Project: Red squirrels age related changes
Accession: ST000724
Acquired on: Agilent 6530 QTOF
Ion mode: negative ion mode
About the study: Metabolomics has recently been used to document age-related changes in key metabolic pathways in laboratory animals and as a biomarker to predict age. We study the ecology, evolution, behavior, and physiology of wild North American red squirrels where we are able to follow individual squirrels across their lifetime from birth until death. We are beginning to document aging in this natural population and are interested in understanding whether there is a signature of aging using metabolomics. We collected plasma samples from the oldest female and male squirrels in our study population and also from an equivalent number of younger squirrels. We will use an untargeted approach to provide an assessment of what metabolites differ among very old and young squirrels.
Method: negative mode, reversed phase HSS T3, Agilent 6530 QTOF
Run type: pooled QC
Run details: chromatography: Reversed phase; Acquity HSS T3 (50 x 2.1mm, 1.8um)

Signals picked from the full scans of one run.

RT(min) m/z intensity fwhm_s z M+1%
23.24 895.771 5.4e3 3 1 74
23.24 666.454 5.2e3 3 1 66
23.24 409.208 5.0e3 5 - -
23.24 428.189 4.4e3 4 - -
23.24 440.156 4.4e3 3 1 33
23.24 963.756 3.9e3 3 1 62
23.24 957.740 3.1e3 3 1 64
23.24 647.476 3.0e3 3 - -
23.24 719.473 2.8e3 4 1 56
23.24 889.753 2.7e3 3 1 73
23.24 727.476 2.5e3 4 - -
23.24 444.117 2.4e3 3 - -
23.24 381.194 2.4e3 3 - -
23.24 688.451 2.3e3 3 1 60
23.24 429.195 2.2e3 3 - -
23.24 437.199 2.1e3 4 - -
23.24 382.190 1.7e3 2 - -
23.24 487.299 1.4e3 10 - -
23.24 542.164 1.3e3 4 - -
23.25 597.361 3.0e3 3 1 38
23.25 411.199 2.2e3 4 - -
23.25 477.199 2.1e3 5 - -
23.25 418.161 2.1e3 3 - -
23.25 399.195 1.8e3 3 - -
23.25 481.207 2.5e3 4 1 29
23.25 793.480 1.4e3 4 - -
23.26 549.196 1.5e3 5 - -
23.26 499.184 1.3e3 6 - -
23.27 423.165 4.8e3 3 - -
23.27 593.362 2.7e3 4 1 46
23.27 102.954 1.9e3 4 - -
23.27 434.208 1.2e3 8 - -
23.28 603.391 2.2e3 3 - -
23.28 818.553 2.2e3 3 1 52
23.29 635.412 3.1e3 3 1 53
23.29 637.395 2.2e3 3 1 46
23.30 720.501 3.3e3 3 - -
23.30 536.372 4.7e3 3 1 28
23.30 693.433 1.7e3 4 - -
23.31 746.517 5.7e3 3 1 60
23.31 447.183 5.6e3 4 - -
23.31 359.295 5.1e3 3 1 31
23.31 614.395 4.8e3 4 1 37
23.31 438.208 4.6e3 3 - -
23.31 345.257 4.3e3 4 1 18
23.31 692.419 4.2e3 4 - -
23.31 496.215 4.1e3 3 - -
23.31 459.213 4.1e3 3 - -
23.31 721.500 4.0e3 2 1 39
23.31 449.181 3.9e3 4 - -
23.31 428.182 3.5e3 4 1 43
23.31 355.286 3.3e3 3 - -
23.31 445.253 3.0e3 3 - -
23.31 472.206 2.6e3 3 1 46
23.31 367.238 2.2e3 3 1 30
23.31 410.209 2.0e3 3 - -
23.31 627.224 1.9e3 3 - -
23.31 513.242 1.6e3 4 - -
23.31 507.229 1.6e3 3 - -
23.31 460.207 1.5e3 6 - -
23.31 486.191 1.5e3 3 - -
23.31 451.182 1.4e3 4 1 39
23.31 760.489 1.4e3 3 - -
23.31 628.220 1.2e3 3 - -
23.32 468.248 1.8e3 2 - -
23.32 760.402 1.6e3 4 - -
23.32 613.221 1.6e3 3 - -
23.32 379.279 1.4e3 4 - -
23.33 164.927 1.4e3 8 - -
23.34 844.570 1.3e3 8 - -
23.35 138.895 1.6e3 6 - -
23.35 650.440 3.0e3 4 1 46
23.35 816.539 1.7e3 8 - -
23.36 860.564 3.8e3 8 - -
23.37 352.917 1.5e3 14 - -
23.37 164.923 1.3e3 5 - -
23.38 470.233 4.6e3 4 1 34
23.38 426.207 1.7e3 4 - -
23.38 708.500 1.5e3 3 1 59
23.38 197.023 1.5e3 5 - -
23.39 281.248 5.9e3 3 1 23
23.39 527.411 4.4e3 3 1 37
23.39 355.320 3.4e3 2 - -
23.39 391.288 3.2e3 3 1 30
23.39 365.266 2.4e3 4 - -
23.39 591.424 2.3e3 3 - -
23.39 563.431 2.3e3 3 - -
23.39 593.476 2.1e3 3 1 46
23.39 449.315 2.0e3 4 1 33
23.39 846.586 2.0e3 5 1 58
23.39 565.446 2.0e3 3 - -
23.39 397.335 1.9e3 2 - -
23.39 929.538 1.8e3 39 - -
23.39 381.264 1.7e3 4 - -
23.39 421.409 1.7e3 14 - -
23.39 407.291 1.7e3 3 - -
23.39 501.393 1.5e3 3 - -
23.39 419.312 1.5e3 4 - -
23.39 571.431 1.4e3 4 1 39
23.39 493.363 1.4e3 4 - -
23.39 277.214 1.3e3 4 - -
23.39 161.045 1.3e3 4 - -
23.39 461.361 1.3e3 3 - -
23.39 142.929 1.3e3 6 - -
23.40 255.232 7.1e3 3 1 18
23.40 553.426 6.9e3 2 1 35
23.40 573.451 6.9e3 3 1 41
23.40 173.929 5.8e3 4 - -
23.40 279.233 4.7e3 3 1 20
23.40 575.459 2.8e3 2 - -
23.40 165.896 2.5e3 7 - -
23.40 132.939 2.1e3 20 - -
23.40 529.422 1.8e3 2 - -
23.40 168.029 1.8e3 4 - -
23.40 428.188 1.5e3 5 - -
23.40 489.217 1.5e3 5 1 31
23.40 549.447 1.4e3 3 - -
23.40 205.839 1.4e3 5 - -
23.40 227.201 1.4e3 3 - -
23.40 201.889 1.3e3 5 - -
23.40 377.269 1.2e3 3 - -
23.40 481.330 2.8e3 35 1 38
23.40 160.842 1.7e3 20 - -
23.43 910.566 1.3e3 5 1 59
23.44 335.294 2.1e3 4 - -
23.44 138.894 2.0e3 5 - -
23.44 445.212 1.4e3 6 - -
23.45 385.310 2.4e3 3 - -
23.45 842.554 2.0e3 5 1 44
23.45 471.238 1.2e3 2 - -
23.45 362.946 2.3e3 14 - -
23.45 884.560 1.5e3 4 - -
23.45 954.543 1.5e3 53 - -
23.45 423.344 1.4e3 3 - -
23.45 524.298 1.3e3 6 1 42
23.46 705.514 1.8e3 3 1 64
23.46 348.949 1.3e3 14 - -
23.47 583.376 3.0e3 3 1 34
23.47 593.407 2.5e3 3 1 37
23.47 164.925 1.6e3 14 - -
23.48 561.378 2.1e3 3 - -
23.49 102.949 2.2e3 17 - -
23.50 529.425 1.6e3 4 - -
23.50 168.030 1.6e3 3 - -
23.50 716.488 1.9e3 4 1 69
23.50 323.292 1.5e3 6 - -
23.51 638.439 2.7e3 6 - -
23.51 323.295 1.2e3 6 - -
23.54 785.544 3.6e3 3 1 48
23.54 627.404 2.5e3 3 1 54
23.54 687.278 1.3e3 14 - -
23.55 433.236 2.6e3 29 - -
23.55 637.431 2.2e3 4 - -
23.55 361.311 1.3e3 4 - -
23.56 597.354 2.4e3 3 - -
23.56 748.516 1.6e3 6 - -
23.56 607.392 1.3e3 2 - -
23.56 184.898 1.3e3 22 - -
23.57 102.945 2.5e3 5 - -
23.57 134.865 2.3e3 11 - -
23.57 182.900 1.8e3 23 - -
23.57 652.456 1.8e3 4 1 54
23.57 457.232 1.5e3 25 - -
23.57 575.466 1.5e3 4 - -
23.58 221.903 1.3e3 39 - -
23.59 138.895 2.5e3 22 - -
23.59 397.333 1.5e3 2 - -
23.60 136.893 4.4e3 29 - -
23.60 846.583 3.2e3 5 1 59
23.60 497.340 4.2e3 3 1 35
23.60 461.362 1.8e3 3 - -
23.60 148.932 1.6e3 5 - -
23.60 761.543 1.6e3 5 1 61
23.60 934.613 1.5e3 4 1 56
23.60 888.572 1.3e3 17 - -
23.61 768.537 3.8e3 4 1 56
23.61 778.567 2.5e3 3 1 56
23.61 732.560 1.7e3 4 1 44
23.61 462.371 1.4e3 3 - -
23.62 555.442 4.6e3 12 1 44
23.62 102.949 2.3e3 6 - -
23.62 393.170 1.7e3 20 - -
23.63 577.430 1.3e3 7 1 41
23.64 148.928 1.4e3 4 - -
23.65 421.409 1.4e3 5 - -
23.66 750.548 6.8e3 3 1 61
23.66 379.283 5.3e3 4 1 24
23.66 347.270 2.0e3 5 1 31
23.66 447.269 1.8e3 3 - -
23.66 439.168 1.7e3 4 - -
23.66 488.204 1.5e3 4 - -
23.67 459.227 8.1e3 4 1 32
23.67 449.198 5.4e3 4 1 21
23.67 709.507 4.5e3 4 1 40
23.67 787.524 4.0e3 5 1 47
23.67 440.225 4.0e3 4 - -
23.67 749.545 4.0e3 4 - -
23.67 498.231 3.9e3 4 1 44
23.67 474.222 3.1e3 4 1 40
23.67 489.215 2.7e3 27 1 36
